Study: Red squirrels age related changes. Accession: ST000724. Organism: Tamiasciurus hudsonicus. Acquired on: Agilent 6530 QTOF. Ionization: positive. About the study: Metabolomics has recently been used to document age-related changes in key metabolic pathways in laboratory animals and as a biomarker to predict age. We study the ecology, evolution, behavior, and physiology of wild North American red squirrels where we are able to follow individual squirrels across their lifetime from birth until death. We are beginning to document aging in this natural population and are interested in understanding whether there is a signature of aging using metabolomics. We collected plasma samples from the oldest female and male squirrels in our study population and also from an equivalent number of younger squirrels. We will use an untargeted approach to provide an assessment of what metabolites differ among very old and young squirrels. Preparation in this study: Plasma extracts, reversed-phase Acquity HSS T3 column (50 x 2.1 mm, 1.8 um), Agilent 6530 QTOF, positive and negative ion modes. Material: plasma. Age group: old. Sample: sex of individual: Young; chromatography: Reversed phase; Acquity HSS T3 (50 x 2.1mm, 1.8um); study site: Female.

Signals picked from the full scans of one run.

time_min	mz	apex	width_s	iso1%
21.69	325.215	1.1e4	3	23
21.69	381.229	8.2e3	3	-
21.69	431.271	2.9e3	9	-
21.70	455.281	6.1e3	6	31
21.70	282.278	4.6e3	3	-
21.71	309.236	4.9e3	4	-
21.71	480.309	4.5e3	4	-
21.71	337.233	4.4e3	3	24
21.71	874.519	2.9e3	3	73
21.71	288.624	2.6e3	4	-
21.71	367.156	2.5e3	6	-
21.72	313.237	9.3e3	4	22
21.72	537.300	6.4e3	3	64
21.72	287.625	6.4e3	4	-
21.72	434.753	5.7e3	3	-
21.72	598.267	4.8e3	4	-
21.72	277.619	4.4e3	3	38
21.72	369.160	3.8e3	3	-
21.72	330.265	3.8e3	5	-
21.72	281.229	3.4e3	3	-
21.72	286.624	3.0e3	4	32
21.72	327.245	2.7e3	6	-
21.72	377.237	2.5e3	4	-
21.72	962.607	8.2e3	3	70
21.72	516.305	3.9e3	6	-
21.72	279.640	3.3e3	5	-
21.72	491.309	2.6e3	9	-
21.73	494.324	8.0e3	8	40
21.73	293.210	7.9e3	5	21
21.73	437.303	4.6e3	3	-
21.73	489.316	4.1e3	6	-
21.73	405.286	3.9e3	3	30
21.73	388.290	3.5e3	4	-
21.73	349.237	2.9e3	3	-
21.73	231.132	2.6e3	3	-
21.74	440.340	6.1e3	4	-
21.74	513.320	5.9e3	3	-
21.74	369.275	4.9e3	4	-
21.75	389.302	8.9e3	3	30
21.75	498.263	8.9e3	3	-
